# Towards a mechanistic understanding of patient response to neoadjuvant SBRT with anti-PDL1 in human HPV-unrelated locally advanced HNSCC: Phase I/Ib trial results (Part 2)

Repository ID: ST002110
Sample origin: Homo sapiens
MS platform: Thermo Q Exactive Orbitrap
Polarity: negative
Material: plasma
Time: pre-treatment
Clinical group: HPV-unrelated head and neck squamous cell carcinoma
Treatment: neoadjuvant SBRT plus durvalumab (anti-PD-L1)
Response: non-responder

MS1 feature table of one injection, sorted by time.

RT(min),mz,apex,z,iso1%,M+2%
4.52,125.023,5.9e3,-,-,-
4.52,201.077,5.8e3,-,-,-
4.52,168.077,4.8e3,-,-,-
4.53,129.018,1.2e4,-,-,-
4.53,131.045,8.9e3,-,-,-
4.53,256.865,7.5e3,-,-,-
4.53,125.928,7.1e3,-,-,-
4.53,144.029,7.1e3,-,-,-
4.53,143.035,6.9e3,-,-,-
4.53,139.039,6.5e3,-,-,-
4.53,176.858,6.3e3,-,-,-
4.53,145.061,6.0e3,-,-,-
4.53,209.067,5.9e3,-,-,-
4.53,113.925,5.7e3,-,-,-
4.53,150.001,5.6e3,-,-,-
4.53,152.034,5.5e3,-,-,-
4.53,126.038,5.4e3,-,-,-
4.53,188.887,5.1e3,-,-,-
4.53,154.935,5.0e3,-,-,-
4.53,134.024,4.9e3,-,-,-
4.53,130.086,4.9e3,-,-,-
4.53,154.013,4.7e3,-,-,-
4.53,153.091,4.6e3,-,-,-
4.53,178.887,4.5e3,-,-,-
4.53,161.082,4.3e3,-,-,-
4.53,178.843,4.1e3,-,-,-
4.54,202.903,6.1e3,-,-,-
4.54,138.055,5.2e3,-,-,-
4.55,163.025,6.5e3,-,-,-
4.55,158.046,5.1e3,-,-,-
4.57,190.061,4.0e3,-,-,-
4.57,129.018,1.0e4,-,-,-
4.57,115.001,8.0e3,-,-,-
4.57,156.954,4.7e3,-,-,-
4.57,254.961,4.6e3,-,-,-
4.58,178.962,5.4e3,-,-,-
4.58,130.058,4.7e3,-,-,-
4.58,210.848,3.8e3,-,-,-
4.59,154.050,5.9e3,-,-,-
4.59,167.070,5.3e3,-,-,-
4.59,142.061,5.2e3,-,-,-
4.59,118.941,4.9e3,-,-,-
4.59,183.066,4.8e3,-,-,-
4.59,192.077,4.7e3,-,-,-
4.60,239.077,5.5e3,-,-,-
4.60,174.040,3.8e3,-,-,-
4.62,189.041,4.2e3,-,-,-
4.63,154.086,5.0e3,-,-,-
4.63,214.859,4.0e3,-,-,-
4.64,131.045,8.2e3,-,-,-
4.64,178.902,5.6e3,-,-,-
4.64,266.834,5.0e3,-,-,-
4.64,285.942,4.5e3,-,-,-
4.65,212.849,7.8e3,-,-,-
4.65,222.884,4.5e3,-,-,-
4.66,174.066,5.4e3,-,-,-
4.66,145.097,4.5e3,-,-,-
4.67,166.025,5.7e3,-,-,-
4.67,92.013,5.5e3,-,-,-
4.67,214.949,5.2e3,-,-,-
4.67,196.902,7.2e3,-,-,-
4.67,136.971,5.2e3,-,-,-
4.67,243.909,5.0e3,-,-,-
4.67,130.956,5.0e3,-,-,-
4.67,202.902,4.9e3,-,-,-
4.67,119.034,4.4e3,-,-,-
4.67,161.082,4.3e3,-,-,-
4.68,129.018,1.1e4,-,-,-
4.68,134.024,4.5e3,-,-,-
4.68,126.944,4.4e3,-,-,-
4.68,126.863,3.8e3,-,-,-
4.69,206.871,4.3e3,-,-,-
4.70,131.035,2.0e4,-,-,-
4.70,167.056,6.4e3,-,-,-
4.71,264.836,5.8e3,-,-,-
4.71,96.983,5.0e3,-,-,-
4.72,131.045,8.7e3,-,-,-
4.72,188.905,6.2e3,-,-,-
4.72,183.066,5.7e3,-,-,-
4.72,165.077,5.7e3,-,-,-
4.72,129.988,5.1e3,-,-,-
4.72,232.921,5.0e3,-,-,-
4.72,242.825,4.9e3,-,-,-
4.72,177.967,4.9e3,-,-,-
4.72,164.082,4.6e3,-,-,-
4.72,146.965,4.0e3,-,-,-
4.72,174.933,3.7e3,-,-,-
4.72,129.018,1.2e4,-,-,-
4.72,135.066,5.6e3,-,-,-
4.72,105.029,5.1e3,-,-,-
4.72,128.003,5.1e3,-,-,-
4.72,110.071,4.4e3,-,-,-
4.72,178.962,4.4e3,-,-,-
4.72,203.056,4.4e3,-,-,-
4.72,114.988,4.3e3,-,-,-
4.72,157.024,4.2e3,-,-,-
4.74,181.072,5.3e3,-,-,-
4.74,145.061,5.1e3,-,-,-
4.74,196.894,4.6e3,-,-,-
4.74,148.039,4.5e3,-,-,-
4.74,118.028,4.1e3,-,-,-
4.75,112.026,6.9e3,-,-,-
4.75,102.001,6.0e3,-,-,-
4.75,93.019,5.1e3,-,-,-
4.75,165.029,3.8e3,-,-,-
4.76,121.014,6.6e3,-,-,-
4.77,107.037,5.1e3,-,-,-
4.77,155.035,4.9e3,-,-,-
4.77,130.058,5.6e3,-,-,-
4.77,222.884,5.4e3,-,-,-
4.77,111.038,5.1e3,-,-,-
4.78,158.089,4.6e3,-,-,-
4.80,163.025,4.2e3,-,-,-
4.83,129.017,8.2e3,-,-,-
4.83,239.077,5.4e3,-,-,-
4.83,153.091,5.0e3,-,-,-
4.83,165.077,4.5e3,-,-,-
4.83,190.061,3.9e3,-,-,-
4.83,184.889,3.9e3,-,-,-
4.83,195.051,3.7e3,-,-,-
4.84,154.013,4.3e3,-,-,-
4.84,138.055,3.9e3,-,-,-
4.84,168.077,3.7e3,-,-,-
4.86,162.019,5.1e3,-,-,-
4.88,112.022,4.5e3,-,-,-
4.89,158.046,4.8e3,-,-,-
4.89,173.056,4.3e3,-,-,-
4.89,192.077,4.1e3,-,-,-
4.89,118.941,4.8e3,-,-,-
4.89,125.928,4.0e3,-,-,-
4.90,136.897,8.2e3,-,-,-
4.90,153.055,5.8e3,-,-,-
4.90,156.056,5.1e3,-,-,-
4.90,124.003,4.5e3,-,-,-
4.91,242.825,5.8e3,-,-,-
4.91,147.019,5.3e3,-,-,-
4.91,169.122,4.9e3,-,-,-
4.91,174.066,4.9e3,-,-,-
4.91,232.921,4.9e3,-,-,-
4.91,126.864,4.7e3,-,-,-
4.91,285.942,4.6e3,-,-,-
4.91,163.050,4.4e3,-,-,-
4.91,183.066,4.3e3,-,-,-
4.91,133.059,4.1e3,-,-,-
4.91,183.933,4.0e3,-,-,-
4.92,178.902,4.9e3,-,-,-
4.92,91.930,4.3e3,-,-,-
4.93,167.070,4.8e3,-,-,-
4.93,190.061,3.7e3,-,-,-
4.94,131.035,1.6e4,-,-,-
4.94,171.076,5.2e3,-,-,-
4.94,109.022,4.2e3,-,-,-
4.95,118.028,3.6e3,-,-,-
4.96,189.041,4.6e3,-,-,-
4.96,96.983,4.2e3,-,-,-
